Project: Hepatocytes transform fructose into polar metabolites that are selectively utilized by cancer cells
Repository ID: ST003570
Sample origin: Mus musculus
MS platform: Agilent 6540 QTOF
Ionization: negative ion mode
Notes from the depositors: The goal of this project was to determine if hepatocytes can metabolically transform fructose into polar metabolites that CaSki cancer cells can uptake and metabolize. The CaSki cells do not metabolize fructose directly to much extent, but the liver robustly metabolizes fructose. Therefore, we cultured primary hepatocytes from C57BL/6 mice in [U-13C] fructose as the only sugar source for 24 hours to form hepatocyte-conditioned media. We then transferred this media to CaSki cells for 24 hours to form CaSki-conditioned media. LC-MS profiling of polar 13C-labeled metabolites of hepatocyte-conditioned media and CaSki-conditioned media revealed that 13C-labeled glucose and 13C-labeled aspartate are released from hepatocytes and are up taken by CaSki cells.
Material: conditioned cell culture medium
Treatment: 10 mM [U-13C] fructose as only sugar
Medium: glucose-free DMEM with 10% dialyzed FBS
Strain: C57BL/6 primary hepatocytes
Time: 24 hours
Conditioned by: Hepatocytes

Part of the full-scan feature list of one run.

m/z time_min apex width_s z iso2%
328.902 4.23 7.4e2 6 - -
199.173 4.23 7.0e2 21 - -
197.040 4.23 6.5e2 4 - -
250.038 4.25 1.3e3 6 - -
214.834 4.25 9.9e2 17 - -
143.108 4.25 7.2e2 10 - -
215.078 4.26 1.0e3 6 - -
59.020 4.26 7.2e2 15 - -
207.076 4.26 6.9e2 13 - -
104.002 4.26 6.3e2 12 - -
240.994 4.26 6.0e2 8 - -
326.855 4.28 1.8e3 46 - -
982.002 4.28 9.0e2 74 - -
205.868 4.28 7.9e2 14 - -
144.030 4.28 7.1e2 9 - -
311.172 4.30 1.1e3 21 - -
168.051 4.30 6.4e2 6 - -
239.142 4.31 7.9e2 20 - -
133.015 4.31 7.5e2 6 - -
89.024 4.31 7.3e2 19 - -
472.817 4.31 5.9e2 5 - -
183.938 4.33 9.7e2 26 - -
338.910 4.35 1.2e3 31 - -
304.873 4.35 1.1e3 44 - -
146.979 4.35 7.6e2 14 - -
538.964 4.35 6.2e2 24 - -
172.070 4.35 6.1e2 8 - -
432.820 4.36 1.0e3 14 - -
350.876 4.36 9.8e2 9 - -
217.027 4.36 6.8e2 23 - -
200.107 4.36 6.0e2 10 - -
150.099 4.38 9.6e2 9 - -
203.872 4.38 8.9e2 5 - -
180.995 4.38 8.9e2 11 - -
145.980 4.38 8.6e2 7 - -
196.052 4.38 8.1e2 4 - -
320.850 4.38 7.8e2 10 - -
197.046 4.38 7.6e2 6 - -
222.889 4.38 7.2e2 7 - -
554.759 4.38 6.0e2 17 - -
117.051 4.40 1.5e3 55 - -
238.113 4.40 7.9e2 9 - -
116.074 4.40 6.3e2 16 - -
346.878 4.41 1.4e3 17 - -
426.844 4.41 1.1e3 22 - -
488.787 4.41 7.3e2 12 - -
238.927 4.41 7.0e2 13 - -
196.940 4.41 6.1e2 10 - -
191.004 4.41 5.9e2 9 - -
178.075 4.43 1.9e3 15 - -
260.890 4.43 1.7e3 10 - -
140.985 4.43 1.1e3 9 - -
239.136 4.43 6.2e2 12 - -
95.982 4.45 1.5e3 198 - -
129.042 4.45 9.5e2 9 - -
157.127 4.45 7.6e2 18 - -
171.002 4.45 6.4e2 10 - -
694.960 4.45 6.1e2 8 - -
183.934 4.45 6.0e2 28 - -
281.254 4.46 9.8e2 18 - -
167.060 4.46 8.8e2 12 - -
170.999 4.46 6.5e2 10 - -
390.829 4.46 5.7e2 23 - -
244.919 4.48 2.0e3 30 - -
117.961 4.48 1.4e3 63 - -
250.038 4.48 1.2e3 10 - -
288.899 4.48 6.6e2 21 - -
570.738 4.48 5.8e2 13 - -
188.980 4.50 1.5e3 29 - -
544.973 4.50 1.3e3 66 - -
644.969 4.50 8.9e2 12 - -
238.117 4.50 7.7e2 22 - -
206.920 4.50 7.3e2 11 - -
137.942 4.50 7.1e2 44 - -
894.951 4.50 6.8e2 35 - -
169.851 4.51 1.9e3 16 - -
324.980 4.51 1.6e3 66 - -
140.980 4.51 1.2e3 7 - -
226.079 4.51 1.0e3 10 - -
146.973 4.51 9.0e2 18 - -
268.744 4.51 8.5e2 15 - -
115.004 4.51 7.8e2 24 - -
781.542 4.51 7.7e2 21 - -
340.993 4.51 6.5e2 7 - -
169.853 4.53 1.5e3 19 - -
981.871 4.53 7.8e2 18 - -
241.219 4.53 7.2e2 24 - -
153.001 4.55 1.3e3 5 - -
57.032 4.55 1.1e3 14 - -
226.085 4.55 1.0e3 12 - -
139.005 4.55 6.5e2 14 - -
266.014 4.55 5.7e2 6 - -
238.982 4.56 1.6e3 40 - -
320.849 4.56 9.8e2 34 - -
794.952 4.56 7.5e2 47 - -
265.150 4.56 6.1e2 16 - -
398.799 4.56 5.9e2 24 - -
71.014 4.56 5.8e2 29 - -
144.034 4.56 5.6e2 11 - -
167.854 4.58 1.5e3 21 - -
140.984 4.58 1.4e3 33 - -
186.056 4.58 9.0e2 22 - -
488.963 4.58 7.9e2 21 - -
228.939 4.58 7.9e2 15 - -
844.953 4.58 7.2e2 15 - -
685.203 4.58 7.1e2 12 1 -
123.995 4.58 7.0e2 8 - -
129.090 4.58 6.7e2 9 - -
282.891 4.58 6.5e2 12 - -
215.072 4.60 1.1e3 14 - -
268.742 4.60 1.0e3 19 - -
490.972 4.60 8.8e2 89 - -
145.079 4.60 8.1e2 10 - -
152.997 4.61 1.0e3 15 - -
280.990 4.61 8.7e2 17 - -
180.990 4.61 7.6e2 15 - -
122.002 4.61 6.4e2 5 - -
210.987 4.61 5.7e2 14 - -
325.189 4.63 1.3e3 14 - -
171.140 4.63 8.8e2 65 - -
145.984 4.63 8.4e2 22 - -
89.025 4.63 7.0e2 18 - -
143.038 4.63 6.2e2 5 - -
794.959 4.63 5.9e2 21 - -
212.914 4.63 5.6e2 4 - -
237.128 4.65 1.5e3 55 - -
994.949 4.65 1.0e3 23 - -
438.973 4.65 9.5e2 14 - -
167.054 4.65 8.0e2 5 - -
203.871 4.65 7.4e2 25 - -
205.871 4.65 6.9e2 12 - -
183.938 4.65 6.8e2 14 - -
342.829 4.66 1.5e3 53 - -
199.174 4.66 6.7e2 11 - -
982.873 4.66 6.2e2 12 - -
118.002 4.66 5.9e2 5 - -
326.856 4.68 1.7e3 37 - -
304.873 4.68 1.0e3 34 - -
594.968 4.68 1.0e3 120 - -
488.970 4.68 8.8e2 42 - -
276.859 4.68 7.7e2 24 - -
683.622 4.68 7.2e2 16 - -
178.074 4.68 6.2e2 16 - -
894.942 4.68 6.2e2 5 - -
494.975 4.70 1.3e3 90 - -
381.209 4.70 1.1e3 26 - -
311.174 4.70 1.1e3 26 - -
944.954 4.70 7.9e2 14 - -
338.972 4.70 7.6e2 13 - -
238.930 4.70 6.9e2 15 - -
338.912 4.71 1.2e3 19 - -
428.842 4.71 8.0e2 16 - -
269.248 4.71 6.0e2 9 - -
685.215 4.73 9.8e2 11 - -
222.890 4.73 9.3e2 18 - -
340.989 4.73 6.3e2 12 - -
59.020 4.73 6.2e2 15 - -
288.896 4.73 5.9e2 12 - -
324.984 4.75 1.5e3 23 - -
366.847 4.75 8.8e2 22 - -
298.864 4.75 6.4e2 10 - -
382.828 4.76 1.0e3 10 - -
464.772 4.76 8.0e2 6 - -
339.203 4.76 7.7e2 26 - -
150.100 4.78 9.5e2 7 - -
206.050 4.78 5.9e2 17 - -
554.759 4.78 5.8e2 9 - -
155.085 4.80 1.2e3 16 - -
338.908 4.80 1.1e3 13 - -
161.087 4.80 9.5e2 9 - -
438.966 4.80 7.5e2 18 - -
276.854 4.80 7.3e2 9 - -
157.125 4.80 6.9e2 9 - -
257.947 4.80 6.1e2 7 - -
117.051 4.81 1.9e3 28 - -
115.076 4.81 8.4e2 51 - -
237.125 4.81 8.2e2 10 - -
118.004 4.81 7.4e2 21 - -
644.969 4.81 6.7e2 9 - -
121.998 4.81 6.5e2 13 - -
206.915 4.81 6.1e2 20 - -
570.731 4.81 5.5e2 9 - -
259.132 4.83 8.6e2 22 - -
74.967 4.83 7.2e2 7 - -
102.999 4.83 7.1e2 10 - -
162.080 4.83 7.0e2 12 - -
212.838 4.85 1.2e3 16 - -
236.864 4.85 1.1e3 33 - -
222.796 4.85 8.6e2 8 - -
685.202 4.85 5.9e2 7 - -
294.179 4.86 9.7e2 9 - -
149.005 4.86 9.6e2 19 - -
464.767 4.86 8.0e2 7 - -
276.859 4.86 7.9e2 15 - -
944.950 4.86 6.4e2 52 - -
127.899 4.88 8.8e2 31 - -
139.010 4.88 6.7e2 7 - -
398.803 4.88 5.7e2 7 - -
167.059 4.90 8.9e2 10 - -
157.121 4.90 7.0e2 8 - -
994.962 4.90 7.0e2 9 - -
165.029 4.90 6.4e2 8 - -
437.806 4.90 6.0e2 17 - -
700.624 4.90 5.9e2 16 - -
188.982 4.91 1.1e3 15 - -
169.098 4.91 1.1e3 15 - -
153.004 4.91 7.7e2 8 - -
222.887 4.91 7.6e2 8 - -
214.836 4.93 1.3e3 18 - -
196.939 4.93 8.1e2 30 - -
212.912 4.93 6.9e2 10 - -
158.992 4.93 6.0e2 9 - -
216.836 4.93 5.8e2 16 - -
324.979 4.95 1.3e3 10 - -
150.096 4.95 1.1e3 11 - -
241.221 4.95 7.3e2 28 - -
123.054 4.95 6.0e2 16 - -
148.046 4.96 2.0e3 17 - -
281.251 4.96 9.2e2 25 - -
157.126 4.96 7.6e2 24 - -
350.869 4.98 1.3e3 19 - -
342.097 4.98 8.1e2 6 - -
161.953 5.00 1.2e3 71 - -
171.072 5.00 8.3e2 10 - -
95.063 5.00 7.4e2 10 - -
133.008 5.00 5.6e2 11 - -
223.802 5.01 8.5e2 16 - -
210.985 5.01 5.7e2 9 - -
188.985 5.05 9.3e2 7 - -
253.217 5.05 8.4e2 12 - -
278.850 5.05 7.4e2 18 - -
221.805 5.05 6.6e2 10 - -
214.872 5.06 1.0e3 6 - -
158.989 5.06 7.6e2 7 - -
215.041 5.08 1.6e3 11 - -
444.977 5.08 1.5e3 8 - -
324.984 5.08 1.2e3 17 - -
140.935 5.08 1.2e3 26 - -
196.906 5.08 9.6e2 14 - -
142.930 5.08 7.6e2 17 - -
259.132 5.08 7.0e2 19 - -
158.941 5.10 8.3e2 14 - -
152.003 5.10 5.7e2 18 - -
339.911 5.11 7.2e2 9 - -
736.587 5.11 6.6e2 8 - -
199.171 5.11 6.4e2 22 - -
225.069 5.13 1.2e3 11 - -
172.885 5.13 1.1e3 21 - -
227.205 5.13 1.1e3 44 - -
230.989 5.13 1.1e3 18 - -
158.945 5.13 8.1e2 10 - -
981.993 5.13 7.0e2 8 - -
176.849 5.13 6.8e2 12 - -
95.090 5.13 6.1e2 9 - -
342.098 5.13 6.0e2 11 - -
238.980 5.15 1.5e3 13 - -
101.095 5.15 7.1e2 8 - -
216.871 5.15 6.0e2 18 - -
158.909 5.16 1.2e3 24 - -
91.024 5.20 1.3e3 70 - -
188.985 5.20 1.1e3 33 - -
290.994 5.20 5.8e2 6 - -
694.967 5.20 5.6e2 12 - -
246.815 5.20 5.6e2 12 - -
171.834 5.21 1.9e3 29 - -
444.979 5.21 1.5e3 88 - -
288.978 5.21 1.2e3 30 - -
339.202 5.21 8.2e2 13 - -
388.971 5.21 7.4e2 24 - -
277.019 5.23 1.3e3 16 - -
324.980 5.23 1.3e3 17 - -
220.052 5.23 1.2e3 14 - -
150.097 5.23 1.1e3 10 - -
166.863 5.25 1.5e3 6 - -
418.184 5.25 8.6e2 16 - -
118.006 5.25 7.8e2 6 - -
340.991 5.25 6.8e2 19 - -
332.156 5.25 6.5e2 6 - -
164.072 5.25 5.6e2 8 - -
248.067 5.26 1.1e3 11 - -
117.051 5.26 1.1e3 22 - -
230.856 5.26 9.0e2 10 - -
388.977 5.26 7.7e2 12 - -
203.242 5.26 6.7e2 5 - -
216.094 5.26 6.0e2 6 - -
258.061 5.28 1.3e3 14 - -
171.067 5.28 1.2e3 25 - -
191.023 5.28 1.1e3 7 - -
1017.839 5.28 7.0e2 23 - -
120.951 5.30 1.9e3 38 - -
185.081 5.30 1.5e3 15 - -
277.022 5.30 1.3e3 14 - -
225.069 5.30 1.0e3 4 - -
257.070 5.30 7.7e2 13 - -
298.754 5.30 6.0e2 16 - -
238.982 5.31 1.6e3 39 - -
226.821 5.31 8.9e2 15 - -
334.981 5.31 6.2e2 14 - -
221.174 5.33 8.4e2 11 - -
95.062 5.33 7.3e2 18 - -
488.964 5.33 6.6e2 30 - -
126.906 5.33 6.6e2 18 - -
259.938 5.33 5.6e2 10 - -
96.923 5.35 1.4e3 10 - -
289.058 5.35 1.3e3 14 - -
91.021 5.35 1.0e3 41 - -
311.167 5.35 8.8e2 13 - -
111.008 5.35 8.6e2 6 - -
131.959 5.35 8.2e2 24 - -
210.853 5.35 7.8e2 10 - -
137.035 5.35 7.3e2 13 - -
644.973 5.35 7.3e2 13 - -
438.968 5.35 6.3e2 8 - -
164.015 5.36 1.5e3 10 - -
719.595 5.36 8.7e2 26 - -
211.937 5.36 6.9e2 4 - -
242.078 5.38 1.5e3 13 - -
178.845 5.38 1.3e3 79 - -
224.823 5.38 9.2e2 18 - -
241.218 5.38 6.8e2 19 - -
294.184 5.40 1.4e3 15 - -
273.105 5.40 1.3e3 20 - -
418.190 5.40 9.4e2 22 - -
210.859 5.40 8.9e2 13 - -
721.590 5.40 5.9e2 8 - -
175.071 5.41 1.3e3 32 - -
222.044 5.41 7.4e2 9 - -
80.974 5.41 5.8e2 6 - -
289.052 5.43 1.5e3 23 - -
205.081 5.43 1.1e3 16 - -
276.937 5.43 1.0e3 8 - -
176.846 5.43 8.8e2 48 - -
214.882 5.43 8.4e2 5 - -
154.880 5.43 8.4e2 14 - -
158.910 5.43 8.3e2 12 - -
720.604 5.43 6.5e2 16 - -
122.001 5.43 6.0e2 8 - -
57.035 5.43 5.6e2 6 - -
526.545 5.43 5.6e2 14 - -
237.127 5.45 1.6e3 32 - -
299.970 5.45 1.3e3 30 - -
278.152 5.45 1.1e3 12 - -
149.007 5.45 7.8e2 12 - -
259.074 5.45 7.1e2 9 - -
92.036 5.45 6.8e2 35 - -
508.582 5.45 6.3e2 8 - -
658.444 5.45 6.2e2 15 - -
393.282 5.46 1.6e3 18 1 53
313.914 5.46 1.6e3 20 - -
365.247 5.46 1.4e3 27 - -
257.943 5.46 1.1e3 21 - -
227.202 5.46 1.1e3 7 - -
140.983 5.46 9.3e2 25 - -
277.015 5.46 7.9e2 7 - -
143.107 5.46 6.5e2 12 - -
194.903 5.46 5.9e2 10 - -
374.686 5.46 5.8e2 12 - -
184.065 5.46 5.5e2 8 - -
433.901 5.48 1.6e3 22 - -
211.936 5.48 1.1e3 30 - -
172.888 5.48 7.3e2 6 - -
279.054 5.50 1.7e3 8 - -
436.896 5.50 1.4e3 22 - -
334.919 5.50 1.2e3 12 - -
332.155 5.50 1.1e3 15 - -
230.862 5.50 1.0e3 23 - -
300.751 5.50 9.0e2 15 - -
161.040 5.50 8.1e2 12 - -
686.213 5.50 6.8e2 33 - -
140.931 5.50 6.5e2 5 - -
170.085 5.50 5.9e2 5 - -
162.079 5.51 1.7e3 21 - -
135.946 5.51 1.4e3 48 - -
142.019 5.51 1.4e3 19 - -
242.794 5.51 1.2e3 76 - -
328.172 5.51 9.6e2 34 - -
138.862 5.51 9.4e2 28 - -
148.900 5.51 7.5e2 8 - -
208.859 5.51 6.9e2 8 - -
104.002 5.51 6.5e2 16 - -
311.914 5.53 1.5e3 16 - -
356.918 5.53 1.3e3 18 - -
419.179 5.53 9.5e2 8 - -
318.722 5.53 9.4e2 21 - -
226.817 5.53 8.7e2 14 - -
259.126 5.53 8.5e2 18 - -
152.006 5.53 8.2e2 9 - -
358.921 5.53 7.2e2 18 - -
55.039 5.53 6.9e2 18 - -
225.035 5.55 1.5e3 10 - -
325.188 5.55 1.3e3 62 - -
133.011 5.55 1.3e3 11 - -
278.944 5.55 9.3e2 10 - -
180.841 5.55 8.3e2 14 - -
277.942 5.55 6.4e2 11 - -
319.014 5.55 5.5e2 14 - -
93.023 5.56 2.0e3 24 - -
166.059 5.56 1.6e3 10 - -
139.043 5.56 1.4e3 15 - -
231.001 5.56 1.2e3 8 - -
